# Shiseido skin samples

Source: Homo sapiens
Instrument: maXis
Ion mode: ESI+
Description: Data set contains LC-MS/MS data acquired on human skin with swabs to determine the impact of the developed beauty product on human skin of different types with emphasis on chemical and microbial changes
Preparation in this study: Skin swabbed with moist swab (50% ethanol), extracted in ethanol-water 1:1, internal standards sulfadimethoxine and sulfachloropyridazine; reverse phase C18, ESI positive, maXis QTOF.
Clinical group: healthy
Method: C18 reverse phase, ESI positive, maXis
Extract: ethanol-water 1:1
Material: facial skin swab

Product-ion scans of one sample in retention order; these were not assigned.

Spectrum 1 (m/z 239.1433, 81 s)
short (up to 10%): 171.139 177.117 191.034 196.135 212.929 219.084. medium (10 to 50%): 195.125. tall (over 50%): 89.060 133.084 239.146.

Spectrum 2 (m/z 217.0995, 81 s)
short (up to 10%): 182.983 198.942 199.997 200.994 206.020 207.057. medium (10 to 50%): 157.087. tall (over 50%): 217.103.

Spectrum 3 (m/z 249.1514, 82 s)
short (up to 10%): 241.047. medium (10 to 50%): 114.087 130.048 133.092 137.076 154.083 155.085 230.117 231.987. tall (over 50%): 136.071.

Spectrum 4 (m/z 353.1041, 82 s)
short (up to 10%): 166.084 167.088 237.060 245.066 281.089 329.201. medium (10 to 50%): 219.052 263.080 308.112. tall (over 50%): 307.106.

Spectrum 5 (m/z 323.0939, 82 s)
short (up to 10%): 207.057 225.059 290.910 296.112. medium (10 to 50%): 190.043 233.067 251.080 295.101 321.148. tall (over 50%): 277.097.

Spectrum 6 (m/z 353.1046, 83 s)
short (up to 10%): 174.972 175.030 193.033 194.920 285.073. medium (10 to 50%): 219.054 237.066 263.081 308.118. tall (over 50%): 307.105.

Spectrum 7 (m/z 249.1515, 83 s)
short (up to 10%): 170.052 180.138 188.007 223.030. medium (10 to 50%): 114.089 154.084. tall (over 50%): 136.073.

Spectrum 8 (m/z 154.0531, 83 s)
medium (10 to 50%): 96.032 112.041 118.999 133.987 134.984 141.048. tall (over 50%): 154.057.

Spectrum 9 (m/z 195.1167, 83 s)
medium (10 to 50%): 130.053 139.051 152.057 154.090 177.110 177.978 181.039. tall (over 50%): 133.084 136.071 176.978.

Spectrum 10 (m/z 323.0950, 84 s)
short (up to 10%): 293.050 307.243. medium (10 to 50%): 189.045 207.051 225.063 233.072 251.081 278.097. tall (over 50%): 277.095 295.107.

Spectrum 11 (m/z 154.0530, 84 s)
short (up to 10%): 117.931 125.026. medium (10 to 50%): 111.029 124.972 132.045 134.958 136.067. tall (over 50%): 154.055.

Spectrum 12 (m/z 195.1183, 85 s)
medium (10 to 50%): 89.060 90.060 136.071 139.050 177.011 179.099 188.021. tall (over 50%): 133.084 176.978 195.119.

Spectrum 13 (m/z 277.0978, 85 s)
tall (over 50%): 100.060 171.032 187.996 198.936 219.159 220.110 234.950 235.943 237.066 248.941.

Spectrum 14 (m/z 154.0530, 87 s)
short (up to 10%): 95.049 118.997 137.006 149.015. medium (10 to 50%): 136.075 136.107 141.048. tall (over 50%): 154.057.

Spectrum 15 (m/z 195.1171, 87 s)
medium (10 to 50%): 89.063 148.054 152.017 171.959 175.967 179.020 179.091. tall (over 50%): 139.051 176.979 195.118.

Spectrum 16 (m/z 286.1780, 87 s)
medium (10 to 50%): 87.046 102.984 133.087 145.083 154.088 225.131 250.994 270.158 270.179. tall (over 50%): 269.160.

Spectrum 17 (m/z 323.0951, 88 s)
short (up to 10%): 189.039 248.148 278.095 279.083. medium (10 to 50%): 207.049 233.067 251.080 295.105 323.099. tall (over 50%): 277.094.

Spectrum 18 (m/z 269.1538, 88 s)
short (up to 10%): 157.038 157.127 252.046. medium (10 to 50%): 101.061 133.087 145.087 151.098 230.130 234.949. tall (over 50%): 157.082.

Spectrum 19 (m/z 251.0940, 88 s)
short (up to 10%): 94.071 154.084. medium (10 to 50%): 136.078 165.035 191.034 214.236 216.940 234.950 249.152. tall (over 50%): 251.098.

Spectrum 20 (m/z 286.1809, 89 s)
short (up to 10%): 270.147. medium (10 to 50%): 119.071 133.082 158.089 170.115 199.064 259.157 271.154 284.243. tall (over 50%): 269.158.

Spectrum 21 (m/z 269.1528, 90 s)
short (up to 10%): 121.062 154.056 251.078. medium (10 to 50%): 107.072 145.084 207.147 234.953 239.156 252.961. tall (over 50%): 157.083.

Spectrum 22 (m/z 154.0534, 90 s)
short (up to 10%): 136.080. medium (10 to 50%): 119.033 125.062. tall (over 50%): 154.055.

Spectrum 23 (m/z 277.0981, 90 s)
medium (10 to 50%): 173.052 212.918 216.140 235.028 275.257. tall (over 50%): 186.913 219.057 234.952 260.912 266.955.

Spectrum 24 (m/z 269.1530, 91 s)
medium (10 to 50%): 89.059 131.069 158.117 182.109 234.947 239.151 251.911 252.092. tall (over 50%): 101.058 157.082.

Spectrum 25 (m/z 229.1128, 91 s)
medium (10 to 50%): 115.095 116.068 118.085 123.076 127.075 138.090 209.980 211.105. tall (over 50%): 183.111 229.115.

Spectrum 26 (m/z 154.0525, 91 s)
medium (10 to 50%): 106.994 110.031 119.035 127.037 128.042 134.977 136.073 141.048 149.022. tall (over 50%): 132.041.

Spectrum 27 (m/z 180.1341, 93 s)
short (up to 10%): 162.010. medium (10 to 50%): 124.048 125.984 144.006 162.128 162.162 163.128. tall (over 50%): 180.135.

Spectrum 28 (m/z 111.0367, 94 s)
short (up to 10%): 74.982 90.526. medium (10 to 50%): 97.525. tall (over 50%): 98.512 99.529.

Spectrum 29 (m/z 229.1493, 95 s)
short (up to 10%): 140.103 181.097 191.939 193.977 220.140. medium (10 to 50%): 116.072 116.094 200.943 205.952. tall (over 50%): 229.153.

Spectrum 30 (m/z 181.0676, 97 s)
short (up to 10%): 97.960 124.051 159.961 162.003 163.008. tall (over 50%): 181.072.

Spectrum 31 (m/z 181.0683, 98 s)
short (up to 10%): 124.046 137.009 145.020 145.971 152.947 153.966 159.966 162.124. tall (over 50%): 181.071.

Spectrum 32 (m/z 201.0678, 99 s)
medium (10 to 50%): 83.086 145.984 158.973 159.965 176.969 178.950 194.990 196.782. tall (over 50%): 184.972 201.070.

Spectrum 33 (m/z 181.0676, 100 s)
medium (10 to 50%): 123.056 139.039 141.962 146.962 159.967 161.978 165.024 167.022 177.982. tall (over 50%): 181.070.

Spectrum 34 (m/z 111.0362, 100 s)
tall (over 50%): 74.977 79.016 87.004 88.020 91.027 96.014.

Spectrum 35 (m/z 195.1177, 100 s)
short (up to 10%): 147.014. medium (10 to 50%): 89.068 140.955 142.997 151.095 153.053 158.963 177.886 177.980. tall (over 50%): 176.982.

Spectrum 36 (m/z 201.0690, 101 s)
medium (10 to 50%): 182.967 186.067. tall (over 50%): 159.968 173.927 192.150.

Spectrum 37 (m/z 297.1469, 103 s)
medium (10 to 50%): 178.095 196.175 237.121 238.122 239.149 240.157 247.905 254.056 297.147. tall (over 50%): 177.089.

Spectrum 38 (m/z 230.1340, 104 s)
short (up to 10%): 95.068 117.072 124.081. medium (10 to 50%): 95.084 116.070. tall (over 50%): 230.138.

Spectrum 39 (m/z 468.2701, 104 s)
short (up to 10%): 101.057 137.075 313.377 425.316. medium (10 to 50%): 229.156 231.139 231.167 239.141 341.139. tall (over 50%): 230.136.

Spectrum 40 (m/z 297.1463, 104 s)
medium (10 to 50%): 86.095 136.073 148.058 160.073 178.092 238.121 239.232 288.147. tall (over 50%): 177.087 237.120.

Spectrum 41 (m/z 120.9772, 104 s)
short (up to 10%): 88.023 107.050. medium (10 to 50%): 97.024 102.968 118.031 120.981. tall (over 50%): 84.960.

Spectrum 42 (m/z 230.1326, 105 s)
short (up to 10%): 107.880. medium (10 to 50%): 95.088 140.104 200.024 205.124 206.971 212.981. tall (over 50%): 116.072 123.079.

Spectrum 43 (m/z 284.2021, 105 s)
medium (10 to 50%): 107.069 193.063 195.055 206.196 229.023 239.151 240.975 269.166 269.919. tall (over 50%): 263.105.

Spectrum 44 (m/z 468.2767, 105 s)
short (up to 10%): 112.111 176.104 202.917 325.325 336.854 437.995. medium (10 to 50%): 229.148 231.172 239.149. tall (over 50%): 230.136.

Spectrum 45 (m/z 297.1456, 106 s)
medium (10 to 50%): 133.092 136.103 154.056 216.931 226.930 238.121 239.156 286.049 295.184. tall (over 50%): 237.123.

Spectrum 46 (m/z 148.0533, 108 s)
short (up to 10%): 102.968 114.036 116.960 126.041 140.053. tall (over 50%): 139.049.

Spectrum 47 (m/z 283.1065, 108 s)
medium (10 to 50%): 139.045 174.007 178.055 185.078 200.983 237.085 241.001 262.091. tall (over 50%): 239.151 263.105.

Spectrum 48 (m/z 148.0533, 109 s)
medium (10 to 50%): 104.028 113.035 118.004 124.050 130.006 135.047. tall (over 50%): 126.044 139.050.

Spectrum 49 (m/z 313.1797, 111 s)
medium (10 to 50%): 84.959 133.073 145.082 201.071 229.018 253.087 258.887 264.119. tall (over 50%): 101.058 225.135.

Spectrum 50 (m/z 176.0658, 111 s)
short (up to 10%): 163.026. medium (10 to 50%): 136.074 154.057 156.975 159.070. tall (over 50%): 176.069.

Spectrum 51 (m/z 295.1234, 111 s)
medium (10 to 50%): 117.091 120.082 136.077 182.076 186.082 223.107 249.123 249.161 279.059. tall (over 50%): 166.087.

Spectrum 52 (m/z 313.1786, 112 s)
medium (10 to 50%): 89.058 119.087 133.085 145.082 151.099 163.094 225.133 258.996 291.964. tall (over 50%): 101.058.

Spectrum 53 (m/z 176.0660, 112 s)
medium (10 to 50%): 119.086 132.042 136.073 141.047 153.958 156.965 158.965 159.967 168.928. tall (over 50%): 154.059.

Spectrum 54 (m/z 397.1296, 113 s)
short (up to 10%): 183.019 219.052 241.153 264.080 281.087 335.071. medium (10 to 50%): 263.078 307.111 352.135. tall (over 50%): 351.130.

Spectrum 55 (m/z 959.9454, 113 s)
medium (10 to 50%): 136.074 277.083 416.481 581.856 682.258 705.259 748.652. tall (over 50%): 666.239 719.182 733.807.

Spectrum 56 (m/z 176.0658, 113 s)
short (up to 10%): 132.042 133.042 141.047 141.969 154.057 157.978 158.967 163.026 167.063. tall (over 50%): 176.069.

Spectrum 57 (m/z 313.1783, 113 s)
medium (10 to 50%): 89.060 107.071 119.071 146.089 151.096 207.125 255.060. tall (over 50%): 101.058 133.081 145.083.

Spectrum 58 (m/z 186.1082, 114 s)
short (up to 10%): 96.089 125.985 138.994 140.140 141.111. medium (10 to 50%): 143.996 162.006 186.108. tall (over 50%): 95.086 140.106.

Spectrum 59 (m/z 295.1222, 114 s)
short (up to 10%): 130.049 155.145 281.116. medium (10 to 50%): 136.073 232.093 249.026 265.053 272.882. tall (over 50%): 120.079 166.085.

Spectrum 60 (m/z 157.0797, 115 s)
short (up to 10%): 97.954 123.077 126.040 134.980 136.052. medium (10 to 50%): 95.089. tall (over 50%): 157.082.

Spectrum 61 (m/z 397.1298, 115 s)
short (up to 10%): 175.028 219.055 237.054 292.351 312.857 323.660 352.133. medium (10 to 50%): 263.075 307.104. tall (over 50%): 351.131.

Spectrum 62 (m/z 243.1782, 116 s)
medium (10 to 50%): 102.089 123.114 157.089 173.122 206.932 210.149 213.022 215.143. tall (over 50%): 202.105 243.178.

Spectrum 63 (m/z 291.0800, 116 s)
medium (10 to 50%): 113.059 123.044 140.046 157.082 165.051 207.063 250.914 274.061 289.132. tall (over 50%): 139.038.

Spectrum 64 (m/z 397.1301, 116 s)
short (up to 10%): 189.046 207.052 219.055 251.081 353.142 374.673. medium (10 to 50%): 263.077 307.104 352.137. tall (over 50%): 351.133.

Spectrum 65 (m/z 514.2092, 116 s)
medium (10 to 50%): 102.053 167.095 189.091 207.064 277.004 479.794 487.688. tall (over 50%): 148.061 183.112 440.679.

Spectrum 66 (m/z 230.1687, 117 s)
short (up to 10%): 170.112 187.114 191.047. medium (10 to 50%): 140.107 141.090 158.115 173.831 206.983. tall (over 50%): 230.171.

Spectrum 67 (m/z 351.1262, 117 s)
tall (over 50%): 124.047 179.007 212.900 215.035 263.080 268.034 288.866 308.111 313.873 332.067.

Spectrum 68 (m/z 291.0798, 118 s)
short (up to 10%): 205.102 254.919 289.034. medium (10 to 50%): 123.041 147.043 157.088 165.056 197.118 272.914. tall (over 50%): 139.038.

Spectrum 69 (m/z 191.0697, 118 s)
medium (10 to 50%): 116.074 125.036 138.999 144.001 154.057 167.980 174.973 180.951. tall (over 50%): 144.099 160.055.

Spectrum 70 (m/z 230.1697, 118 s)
short (up to 10%): 131.005 173.132 189.113. medium (10 to 50%): 95.082 140.107 141.091 151.084 159.125 183.135. tall (over 50%): 230.174.

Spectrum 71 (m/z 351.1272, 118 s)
tall (over 50%): 160.058 166.081 172.130 175.024 255.062 270.103 297.949 307.100 327.003 333.073.

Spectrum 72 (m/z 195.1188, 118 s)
medium (10 to 50%): 107.071 154.054 154.123 154.944 158.974 166.983 177.107. tall (over 50%): 176.068 176.982 195.120.

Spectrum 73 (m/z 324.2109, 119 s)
medium (10 to 50%): 218.891 227.060 251.146 262.161 277.094 278.099 280.174 285.282 306.209. tall (over 50%): 324.214.

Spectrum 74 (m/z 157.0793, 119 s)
short (up to 10%): 96.049 102.975 123.078 139.959. medium (10 to 50%): 95.081. tall (over 50%): 157.083.

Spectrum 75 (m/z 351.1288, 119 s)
medium (10 to 50%): 223.089 224.083 308.114 332.954 349.195. tall (over 50%): 219.051 263.076 296.860 307.102 345.052.

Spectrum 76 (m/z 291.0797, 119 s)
medium (10 to 50%): 123.044 157.081 165.058 169.052 181.049 184.947 207.063 219.075 273.100. tall (over 50%): 139.037.

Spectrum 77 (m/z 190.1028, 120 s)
short (up to 10%): 162.015 187.093. medium (10 to 50%): 107.086 138.042 143.993 160.050 172.095 180.082 190.106. tall (over 50%): 144.102.

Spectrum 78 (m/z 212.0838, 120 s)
medium (10 to 50%): 138.044 143.988 149.102 165.071 167.101 188.977 192.998 195.119 200.987. tall (over 50%): 212.088.

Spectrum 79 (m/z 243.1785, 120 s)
medium (10 to 50%): 163.113 203.915. tall (over 50%): 86.096 102.091 121.098 123.116 193.952 219.145 234.077 243.177.

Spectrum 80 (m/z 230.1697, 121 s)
short (up to 10%): 112.113 112.127 118.092 181.051 211.067 213.918. medium (10 to 50%): 95.082 140.107 158.118. tall (over 50%): 230.173.

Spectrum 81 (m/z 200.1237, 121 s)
short (up to 10%): 155.133 175.970 179.080 180.946 194.989. medium (10 to 50%): 95.085 112.111. tall (over 50%): 154.122 200.127.

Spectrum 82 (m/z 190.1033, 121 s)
short (up to 10%): 152.973 162.003 165.999 171.963. medium (10 to 50%): 118.086 125.985 126.988 145.116 172.098. tall (over 50%): 144.101.

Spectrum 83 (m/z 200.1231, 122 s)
medium (10 to 50%): 95.086 112.111 155.125. tall (over 50%): 154.121 200.127.

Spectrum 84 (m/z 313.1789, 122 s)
short (up to 10%): 225.130 251.141 295.184. medium (10 to 50%): 89.058 101.059 133.085 146.091 189.111 207.121. tall (over 50%): 145.086.

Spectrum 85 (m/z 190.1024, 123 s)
short (up to 10%): 138.039 143.989 144.068 160.058 161.065 169.056 170.962. medium (10 to 50%): 145.105 172.100. tall (over 50%): 144.102.

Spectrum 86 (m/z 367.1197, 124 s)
short (up to 10%): 163.025 189.044 207.054 233.069 278.100 367.124. medium (10 to 50%): 251.080 277.094 322.124. tall (over 50%): 321.121.

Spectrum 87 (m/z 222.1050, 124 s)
medium (10 to 50%): 163.085. tall (over 50%): 114.058 143.002 149.053 168.132 178.111 195.063 195.116 201.036 203.175.

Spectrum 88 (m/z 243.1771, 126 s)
medium (10 to 50%): 114.068 124.119 130.067 139.040 175.171 200.124 231.025. tall (over 50%): 102.092 123.117 243.175.

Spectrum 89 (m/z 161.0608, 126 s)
short (up to 10%): 95.026 113.036 117.038 126.042 137.010 143.998 145.016 148.055. medium (10 to 50%): 139.051. tall (over 50%): 161.063.

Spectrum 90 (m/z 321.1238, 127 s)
short (up to 10%): 190.074 251.080 293.918 319.156. medium (10 to 50%): 119.054 145.021 158.115 188.070 278.057. tall (over 50%): 136.075.

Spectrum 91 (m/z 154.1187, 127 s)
short (up to 10%): 112.111 130.081 134.974 137.969 142.979 146.993. medium (10 to 50%): 95.085 131.063. tall (over 50%): 154.121.

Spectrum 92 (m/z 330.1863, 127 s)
short (up to 10%): 95.084 130.092 145.086 172.093 271.173 274.090 283.178 313.183. tall (over 50%): 270.168 330.189.

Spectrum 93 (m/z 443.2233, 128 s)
short (up to 10%): 162.064 303.154. medium (10 to 50%): 302.148. tall (over 50%): 161.064.

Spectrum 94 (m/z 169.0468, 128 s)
short (up to 10%): 114.949 116.962 134.981 151.039 158.994. medium (10 to 50%): 125.023 147.034 161.047. tall (over 50%): 169.049.

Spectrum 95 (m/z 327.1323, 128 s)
short (up to 10%): 89.061 175.053 195.061 219.080 283.173 307.178. medium (10 to 50%): 193.066 308.138 327.136. tall (over 50%): 307.132.

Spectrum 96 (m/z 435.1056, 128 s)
short (up to 10%): 189.040 233.068 251.079 284.177 294.159 322.124. medium (10 to 50%): 153.075 277.094 283.173. tall (over 50%): 321.120.

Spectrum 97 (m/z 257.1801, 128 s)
medium (10 to 50%): 123.079 158.115 169.047 193.137 197.119 235.040 235.088 239.142 240.126. tall (over 50%): 161.062.

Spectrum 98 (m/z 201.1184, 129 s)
short (up to 10%): 95.086 141.105 155.129 166.083. medium (10 to 50%): 123.081 154.121 159.118 183.112. tall (over 50%): 140.106 158.115.

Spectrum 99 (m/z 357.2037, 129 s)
medium (10 to 50%): 89.060 151.094 164.093 177.113 189.116. tall (over 50%): 101.060 133.086 145.082 195.123 283.170.

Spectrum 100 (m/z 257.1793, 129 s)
short (up to 10%): 96.047 102.090 156.075 195.064 226.086 241.266. medium (10 to 50%): 158.114 212.995 240.119. tall (over 50%): 257.183.
